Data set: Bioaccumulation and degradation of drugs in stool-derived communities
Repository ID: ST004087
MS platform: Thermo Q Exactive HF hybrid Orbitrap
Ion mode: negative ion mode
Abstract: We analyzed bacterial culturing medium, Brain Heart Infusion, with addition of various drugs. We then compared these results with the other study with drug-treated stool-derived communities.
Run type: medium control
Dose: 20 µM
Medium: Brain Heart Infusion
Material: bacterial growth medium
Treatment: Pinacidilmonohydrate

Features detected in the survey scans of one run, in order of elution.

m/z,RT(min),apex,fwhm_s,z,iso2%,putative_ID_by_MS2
130.050,0.74,4.7e6,3,1,-,
184.061,0.74,1.7e6,4,1,-,C8H10NO4-
129.055,0.74,1.2e7,4,1,-,
101.024,0.74,2.9e6,4,1,-,
172.061,0.74,1.8e6,3,-,-,C7H10NO4-
165.040,0.75,5.4e6,4,1,-,
103.039,0.75,4.8e6,2,-,-,
161.081,0.75,3.1e6,5,1,-,C7H13O4-
247.063,0.75,2.9e6,3,1,-,
202.108,0.75,2.8e6,6,1,-,C9H16NO4-
163.039,0.75,1.7e6,5,1,-,
131.034,0.76,1.1e7,1,1,-,
227.013,0.76,3.2e6,4,1,6,C8H7N2O4S-
61.987,0.76,3.2e6,1,-,-,
267.099,0.77,1.7e6,3,1,-,C12H15N2O5-
147.066,0.79,6.6e6,2,-,-,C6H11O4-
230.013,0.79,5.8e6,2,1,5,
312.193,0.79,2.4e6,5,-,-,
192.066,0.79,1.0e7,5,1,-,
183.082,0.80,1.3e8,4,1,-,
367.172,0.80,8.1e6,3,1,2,
178.050,0.80,3.8e6,4,-,-,C9H8NO3-
139.092,0.80,2.9e6,3,1,-,
182.076,0.80,2.8e6,4,-,-,
236.093,0.80,2.0e6,8,1,-,C12H14NO4-
82.953,0.81,3.5e6,8,-,-,
188.092,0.81,1.9e6,9,1,-,
196.061,0.81,1.7e6,4,-,-,C9H10NO4-
111.019,0.81,7.5e7,4,1,1,
147.066,0.81,2.3e7,2,1,1,C6H11O4-
144.066,0.81,9.0e6,2,-,-,C6H10NO3-
169.991,0.81,5.2e6,7,1,6,C6H4NO3S-
126.001,0.81,3.7e6,8,1,5,C5H4NOS-
291.099,0.82,1.7e7,4,1,1,
190.054,0.83,1.2e7,5,1,4,N-acetyl-dl-methionine; C7H13NO3S [M-H]-
209.012,0.83,7.2e6,19,-,-,C6H9O6S-
164.986,0.84,2.4e6,8,-,-,C4H5O5S-
342.088,0.86,7.2e6,6,1,4,C12H16N5O5S-
226.120,0.86,8.8e6,5,1,-,C10H16N3O3-
287.089,0.88,3.0e6,5,1,-,
144.029,0.89,2.4e6,3,-,-,C5H6NO4-
89.023,0.90,2.7e7,1,-,-,
240.135,0.90,4.0e6,5,1,-,
241.119,0.90,6.5e7,5,1,1,C11H17N2O4-
483.246,0.90,4.7e6,4,1,4,C22H35N4O8-
115.039,0.90,2.1e6,3,-,-,
281.124,0.91,3.8e6,6,1,-,
244.083,0.91,2.8e6,4,-,-,
206.997,0.92,3.0e7,6,1,5,C6H7O6S-
144.030,0.92,4.8e6,3,1,-,C5H6NO4-
191.073,0.92,3.0e6,3,-,-,
325.151,0.92,1.9e6,3,1,-,
89.024,0.93,3.5e8,2,1,1,
147.066,0.93,3.1e7,3,-,-,C6H11O4-
136.991,0.93,2.9e6,6,-,-,C3H5O4S-
100.040,0.93,2.3e6,4,-,-,C4H6NO2-
117.018,0.94,2.2e8,2,1,-,C4H5O4-
218.103,0.94,2.9e7,3,1,-,
189.057,0.94,2.7e7,4,1,1,
188.061,0.94,7.3e6,4,1,25,
130.087,0.94,5.8e6,3,-,-,
243.968,0.94,4.1e6,5,1,-,
89.023,0.95,3.9e8,3,1,1,
437.214,0.95,1.9e6,3,1,-,C18H33N2O10-
147.066,0.95,2.9e7,3,1,-,C6H11O4-
112.985,0.95,1.6e7,14,-,-,
187.041,0.95,4.6e6,3,-,-,
336.130,0.96,4.2e6,4,1,-,
117.018,0.97,5.7e8,2,-,-,C4H5O4-
99.008,0.98,1.2e7,2,1,-,
117.018,0.99,6.4e8,4,1,1,C4H5O4-
73.029,0.99,2.1e7,4,1,-,
173.093,0.99,4.2e6,8,1,-,C7H13N2O3-
116.035,0.99,3.2e6,4,1,-,
291.120,0.99,2.3e6,5,1,-,
130.087,0.99,8.4e6,4,1,-,
257.028,0.99,3.4e6,5,1,-,
288.965,0.99,2.2e6,4,-,-,
176.038,0.99,2.1e6,10,-,-,
99.008,1.00,1.3e7,3,1,-,
117.043,1.02,6.7e6,2,3,-,
117.024,1.02,4.7e6,5,-,-,
130.087,1.03,7.0e6,3,-,-,
238.021,1.03,1.8e6,14,-,-,C7H12NO4S2-
122.024,1.04,6.9e6,5,1,-,
275.104,1.04,3.5e6,5,1,-,C14H15N2O4-
89.024,1.05,7.7e7,5,-,-,
225.088,1.07,8.0e7,5,1,1,C10H13N2O4-
451.184,1.07,4.6e6,4,1,-,
130.087,1.07,4.5e6,6,-,-,
133.050,1.07,2.7e6,5,-,-,C5H9O4-
244.076,1.07,1.7e6,7,1,-,
485.172,1.08,2.1e6,4,1,-,
328.188,1.08,3.0e6,9,-,-,C15H26N3O5-
259.076,1.09,1.2e7,5,1,4,C10H15N2O4S-
453.200,1.10,2.4e6,4,1,-,
227.104,1.11,3.2e7,5,1,1,C10H15N2O4-
212.056,1.13,2.1e6,5,1,-,C9H10NO5-
112.985,1.14,9.7e6,2,-,-,
103.003,1.15,2.0e6,3,-,-,
188.056,1.15,1.9e6,10,-,-,C7H10NO5-
89.024,1.15,3.0e7,6,-,-,
103.003,1.17,1.7e6,5,1,-,
291.099,1.19,2.9e6,5,1,-,
128.035,1.21,1.8e6,14,-,-,
274.120,1.22,3.3e6,9,1,-,C14H16N3O3-
164.071,1.26,2.9e6,10,1,-,C9H11NO2 [M-H]-
207.077,1.26,2.6e6,7,1,-,
145.061,1.26,2.5e6,4,1,-,
102.055,1.26,1.9e6,4,1,-,
133.050,1.27,8.1e6,2,-,-,
204.087,1.28,2.3e6,8,1,-,C8H14NO5-
340.188,1.29,2.1e6,18,1,-,C16H26N3O5-
130.050,1.30,2.7e7,6,1,1,
88.040,1.30,3.8e6,6,1,-,
78.918,1.30,2.9e6,10,-,-,
222.077,1.30,1.7e6,9,1,-,
80.916,1.31,3.3e6,11,-,-,
133.050,1.32,2.3e7,3,-,-,
249.088,1.36,2.9e6,9,1,-,C12H13N2O4-
258.098,1.36,2.5e6,11,1,-,
133.050,1.36,5.0e7,3,1,-,
225.088,1.36,2.8e7,6,1,1,C10H13N2O4-
112.985,1.36,9.8e6,11,-,-,
261.088,1.36,6.2e6,7,1,-,
116.071,1.36,4.9e6,7,1,-,
295.094,1.36,2.9e6,8,1,-,
159.077,1.36,2.3e6,6,1,-,
253.093,1.36,1.8e6,8,1,-,
188.092,1.37,2.3e6,17,-,-,C8H14NO4-
112.985,1.38,8.7e6,5,-,-,
130.087,1.38,1.8e6,3,-,-,C6H12NO2-
87.008,1.39,1.7e6,3,-,-,
133.050,1.40,5.4e7,3,-,-,
156.066,1.42,2.8e7,8,1,1,
161.045,1.43,2.4e6,17,-,-,C6H9O5-
256.094,1.43,1.7e6,8,1,-,
210.088,1.45,6.1e6,8,-,-,C9H12N3O3-
197.056,1.48,2.7e6,5,1,-,C8H9N2O4-
184.061,1.48,1.8e6,8,1,-,C8H10NO4-
112.985,1.48,1.2e7,3,-,-,
212.056,1.48,4.6e6,5,1,-,C9H10NO5-
228.055,1.50,3.0e6,8,1,5,
168.033,1.50,2.2e6,8,-,-,C4H10NO4S-
228.033,1.56,1.8e6,7,1,6,
134.046,1.56,1.3e7,1,-,-,
87.008,1.56,6.5e6,11,-,-,
89.024,1.57,3.2e6,2,-,-,
194.996,1.58,7.0e6,6,1,4,C5H7O6S-
135.050,1.58,2.9e6,2,-,-,
119.034,1.59,4.4e7,5,1,1,C4H7O4-
151.006,1.59,1.8e6,5,-,-,
134.046,1.60,9.5e7,2,-,-,
112.985,1.60,1.6e7,5,-,-,
326.172,1.60,4.6e6,5,1,-,C15H24N3O5-
361.162,1.60,3.2e6,5,1,-,
568.299,1.61,2.2e6,5,1,5,
304.115,1.61,1.8e6,6,1,-,
375.177,1.62,2.1e6,10,-,-,
134.046,1.62,9.9e7,3,1,-,
241.119,1.62,7.7e7,5,1,1,C11H17N2O4-
483.246,1.62,1.7e7,4,1,5,
112.985,1.62,1.5e7,4,-,-,
248.040,1.62,4.4e6,5,1,-,
355.113,1.62,4.1e6,6,1,-,C13H18F3N2O6-
216.051,1.62,1.9e6,5,-,-,C8H10NO6-
135.044,1.62,1.8e6,5,1,-,
116.034,1.63,1.9e6,3,-,-,
87.008,1.64,5.5e6,4,-,-,
89.024,1.64,2.1e6,3,-,-,
363.105,1.65,4.3e6,4,1,4,
245.060,1.65,3.1e6,5,-,-,
116.034,1.66,2.1e6,3,1,-,
184.072,1.66,1.8e6,5,-,-,
485.189,1.67,1.6e7,4,1,3,
331.079,1.67,2.7e6,4,1,-,
489.130,1.67,2.0e6,3,1,-,
360.105,1.67,1.9e6,4,1,-,
243.062,1.68,8.0e7,4,1,1,
289.068,1.68,5.6e7,4,1,2,
357.055,1.68,1.4e7,4,1,2,
377.120,1.68,6.8e6,4,1,2,
306.058,1.68,5.3e6,4,1,3,
111.019,1.68,1.8e6,3,1,7,
279.039,1.69,8.7e6,4,1,30,
135.030,1.69,3.3e7,4,1,-,C5H3N4O-
162.067,1.70,3.6e6,5,1,-,C8H8N3O-
89.024,1.70,1.8e6,3,-,-,
457.158,1.71,7.1e6,3,1,-,
455.142,1.71,5.6e6,3,1,-,
300.099,1.71,2.6e6,4,1,-,
276.099,1.71,2.5e6,5,1,-,C13H14N3O4-
134.046,1.72,1.6e7,1,-,-,
443.142,1.72,7.9e6,3,1,3,
191.019,1.72,2.1e6,14,1,-,
204.087,1.72,1.8e6,6,1,-,C8H14NO5-
213.088,1.72,1.4e7,4,1,-,C9H13N2O4-
211.072,1.73,1.6e7,4,1,-,C9H11N2O4-
480.185,1.73,5.5e6,4,1,4,
266.090,1.73,5.1e6,5,1,-,
312.095,1.74,1.1e8,5,1,2,
199.072,1.74,3.9e7,3,1,1,
466.169,1.74,1.9e7,3,1,4,
134.046,1.74,1.6e7,3,-,-,
478.169,1.74,9.1e6,3,1,-,
128.035,1.74,2.3e6,6,-,-,
380.083,1.75,6.1e6,5,1,2,
206.997,1.75,2.0e6,5,1,-,C6H7O6S-
302.066,1.76,4.6e6,4,1,30,
91.003,1.76,4.1e6,49,-,-,
112.051,1.76,3.5e6,3,-,-,
329.085,1.76,2.5e6,4,1,-,
259.130,1.76,2.1e6,4,1,-,
112.985,1.77,1.3e7,8,-,-,
161.045,1.77,6.1e6,2,-,-,C6H9O5-
130.087,1.77,2.0e6,8,-,-,
400.147,1.78,2.8e6,6,1,-,
133.050,1.79,1.2e7,6,-,-,
342.106,1.79,2.6e6,4,1,3,
194.103,1.81,1.3e7,3,1,1,
190.928,1.82,1.7e6,24,-,-,
75.008,1.83,3.2e6,2,-,-,
187.072,1.83,2.2e6,4,1,-,C7H11N2O4-
113.035,1.84,2.2e6,4,1,-,
161.045,1.84,1.3e7,4,1,1,C6H9O5-
75.008,1.84,3.3e6,11,-,-,
112.985,1.87,1.0e7,8,-,-,
291.099,1.88,3.4e6,2,1,-,C14H15N2O5-
275.104,1.89,1.2e7,3,1,1,
312.157,1.89,4.0e6,4,1,2,C14H22N3O5-
503.215,1.90,3.9e6,3,1,4,
290.115,1.90,2.7e6,3,1,-,C14H16N3O4-
540.268,1.90,1.8e6,3,1,7,
290.100,1.90,1.7e6,6,-,-,
341.097,1.91,7.8e6,5,1,2,
455.215,1.92,2.6e7,3,1,4,
183.113,1.92,1.8e6,4,1,-,C9H15N2O2-
227.104,1.92,8.8e7,5,1,1,C10H15N2O4-
151.025,1.92,4.8e7,3,1,1,
379.137,1.92,8.8e6,3,1,2,
277.156,1.92,2.5e6,3,1,-,
128.034,1.93,2.1e6,3,-,-,
542.226,1.94,2.9e6,3,1,6,
130.087,1.94,2.3e6,4,-,-,
314.115,1.95,1.1e7,3,-,-,
407.167,1.95,2.3e6,4,1,5,
244.083,1.95,2.0e6,9,1,-,C10H14NO6-
133.050,1.97,4.8e6,6,-,-,
374.209,1.97,2.0e6,6,1,-,
89.024,1.97,1.7e6,5,1,6,
179.056,1.97,3.4e6,7,1,-,
293.049,1.98,4.5e6,6,1,-,
342.240,1.98,3.2e6,4,1,-,
249.136,1.99,2.0e7,2,1,1,
112.985,1.99,1.2e7,5,-,-,
295.141,1.99,3.2e6,2,1,-,
494.262,2.00,1.1e7,3,1,4,
315.120,2.01,1.6e7,6,1,2,
185.045,2.01,6.9e6,4,1,1,
215.033,2.01,2.1e6,7,-,-,
128.035,2.01,2.0e6,12,-,-,
130.087,2.02,2.1e6,11,-,-,
243.171,2.02,4.7e7,3,1,1,
423.235,2.02,3.3e6,3,1,4,
170.057,2.02,2.3e6,5,1,-,C6H8N3O3-
487.350,2.02,1.9e6,2,1,-,
471.262,2.03,2.2e6,3,1,-,
174.077,2.04,3.1e6,5,1,-,C7H12NO4-
263.140,2.04,1.7e6,3,1,-,
230.103,2.05,1.7e6,3,1,-,
224.866,2.07,6.4e6,3,-,-,
259.076,2.08,1.2e7,3,1,4,
206.997,2.08,4.1e6,3,1,4,C6H7O6S-
277.156,2.09,6.1e6,3,1,1,C15H21N2O3-
425.277,2.10,4.5e6,2,1,3,
503.288,2.10,3.0e6,2,1,5,
261.128,2.10,2.5e6,2,1,4,
328.224,2.10,1.7e6,4,-,-,C16H30N3O4-
267.074,2.11,5.9e6,3,1,-,
184.072,2.11,1.7e6,3,1,-,C7H10N3O3-
228.099,2.11,1.7e6,3,1,-,
233.104,2.12,4.3e7,3,1,1,
144.030,2.12,2.9e6,3,1,-,
235.120,2.12,2.4e6,2,1,-,
112.985,2.12,9.7e6,3,-,-,
326.209,2.12,1.7e6,5,1,-,C16H28N3O4-
268.178,2.14,3.6e6,3,1,-,
190.072,2.15,2.8e6,3,-,-,C7H12NO5-
279.110,2.16,9.6e6,2,1,1,C12H15N4O4-
347.098,2.16,2.0e6,2,1,-,
489.272,2.17,1.0e7,3,1,4,
269.081,2.17,5.5e6,3,1,34,
229.098,2.17,2.5e6,2,-,-,C13H13N2O2-
314.209,2.17,2.2e6,3,1,-,C15H28N3O4-
197.808,2.18,1.9e7,4,1,46,
195.811,2.18,1.6e7,4,1,-,
525.249,2.18,3.0e6,3,1,31,
201.802,2.18,1.9e6,6,-,-,
160.842,2.19,3.2e7,1,-,-,
150.041,2.19,1.2e7,3,1,-,
257.819,2.19,5.0e6,2,-,-,
255.822,2.19,4.8e6,2,-,-,
205.839,2.19,2.0e6,2,-,-,
207.836,2.19,1.9e6,2,-,-,
395.194,2.20,5.0e7,2,1,3,C18H27N4O6-
431.171,2.20,8.9e6,2,1,27,
186.018,2.20,4.6e6,2,-,-,
412.128,2.20,2.6e6,2,1,29,
223.072,2.20,2.0e6,2,-,-,
162.838,2.20,5.0e7,6,1,28,
160.842,2.20,4.8e7,2,-,-,
334.118,2.20,1.9e7,3,1,31,
187.037,2.20,5.5e6,3,1,33,
556.314,2.20,3.9e6,3,1,4,
160.007,2.20,2.5e6,2,-,-,C5H6NO3S-
191.019,2.20,2.4e6,4,1,-,Citric acid; C6H8O7 [M-H]-
229.156,2.21,6.0e7,4,1,1,C11H21N2O3-
265.133,2.21,1.7e7,3,1,35,C11H22ClN2O3-
263.140,2.21,7.2e6,2,1,2,Valylphenylalanine; C14H20N2O3 [M-H]-
378.144,2.21,4.2e6,2,1,30,C15H25ClN3O6-
158.846,2.21,3.2e6,5,-,-,
299.117,2.21,2.2e6,2,1,33,
356.129,2.21,1.8e6,3,1,-,
298.141,2.22,1.4e7,3,1,1,C13H20N3O5-
528.283,2.22,1.1e7,3,1,5,
342.167,2.22,5.0e6,2,1,-,C15H24N3O6-
134.894,2.22,2.5e6,4,-,-,
335.092,2.22,2.0e6,2,1,38,
277.083,2.23,5.8e6,3,1,-,C13H13N2O5-
313.060,2.23,3.1e6,3,1,32,
210.088,2.23,2.1e6,3,-,-,C9H12N3O3-
80.974,2.24,2.8e6,3,-,-,
190.072,2.25,7.8e6,3,1,4,C7H12NO5-
293.151,2.25,2.4e6,3,1,-,
288.124,2.25,1.0e7,2,1,33,
324.100,2.25,8.3e6,2,-,-,
261.128,2.25,7.3e6,2,1,3,
128.035,2.25,6.7e6,5,-,-,
326.097,2.25,5.4e6,2,-,-,
391.209,2.25,4.4e6,4,1,-,
108.901,2.25,2.2e6,2,-,-,
297.105,2.25,2.1e6,2,-,-,
236.044,2.25,2.1e6,2,-,-,
160.842,2.26,5.3e7,2,-,-,
164.836,2.26,1.6e7,2,-,-,
243.065,2.26,7.8e6,2,1,32,C9H12ClN4O2-
185.056,2.26,5.8e6,2,1,-,C7H9N2O4-
342.167,2.26,5.8e6,2,1,-,C15H24N3O6-
211.072,2.26,5.5e6,2,-,-,C9H11N2O4-
227.049,2.26,5.3e6,2,1,-,C9H11N2O3S-
378.144,2.26,4.6e6,2,1,35,C15H25ClN3O6-
250.060,2.26,3.4e6,2,-,-,
257.819,2.26,3.3e6,1,-,-,
255.822,2.26,3.3e6,1,-,-,
110.898,2.26,2.9e6,2,-,-,
215.033,2.26,2.7e6,5,1,-,
366.090,2.26,2.6e6,2,1,39,
215.103,2.26,2.1e6,2,-,-,
190.018,2.26,2.1e6,2,-,-,
330.113,2.26,1.9e6,2,-,-,
383.230,2.27,3.3e7,2,1,2,C18H31N4O5-
112.985,2.27,7.9e6,2,-,-,
207.088,2.27,7.5e6,2,1,-,C9H11N4O2-
326.209,2.27,3.2e6,6,1,-,C16H28N3O4-
203.082,2.28,2.7e7,2,1,-,
459.229,2.28,3.1e6,3,1,-,
277.015,2.28,2.2e6,2,1,34,
214.083,2.28,1.8e6,4,1,-,
164.071,2.29,1.3e8,2,1,-,C9H11NO2 [M-H]-
248.033,2.29,2.7e7,2,1,7,
287.044,2.29,1.4e7,2,1,6,
367.107,2.29,2.9e6,2,-,-,
371.005,2.29,2.3e6,2,1,-,
331.995,2.30,2.7e6,2,1,16,
415.956,2.30,2.1e6,2,1,18,
130.086,2.30,1.2e7,2,-,-,
298.152,2.30,3.6e6,2,1,-,C12H20N5O4-
128.959,2.31,4.9e7,3,1,7,
252.147,2.31,5.4e6,2,1,-,
212.921,2.31,2.1e6,3,1,15,
214.048,2.32,8.4e6,2,1,7,
296.882,2.32,5.1e6,3,1,22,
380.844,2.32,3.0e6,3,1,25,
130.087,2.32,4.9e7,3,1,-,
89.024,2.34,2.1e6,2,-,-,
112.985,2.35,7.0e6,2,-,-,
91.003,2.35,4.1e6,12,-,-,
227.140,2.36,2.8e7,3,1,1,C11H19N2O3-
407.204,2.36,5.9e6,3,1,2,
180.066,2.37,7.5e6,2,1,-,
300.193,2.37,6.2e6,3,1,-,C14H26N3O4-
193.073,2.37,3.5e6,2,1,-,
215.033,2.37,1.1e7,3,1,32,
179.056,2.37,1.0e7,3,1,-,
225.061,2.37,3.1e6,3,1,-,
89.024,2.37,3.0e6,3,-,-,
276.018,2.37,2.7e6,3,1,-,
316.188,2.37,2.6e6,2,1,-,C14H26N3O5-
320.162,2.37,2.6e6,2,1,-,
112.985,2.38,7.8e6,2,-,-,
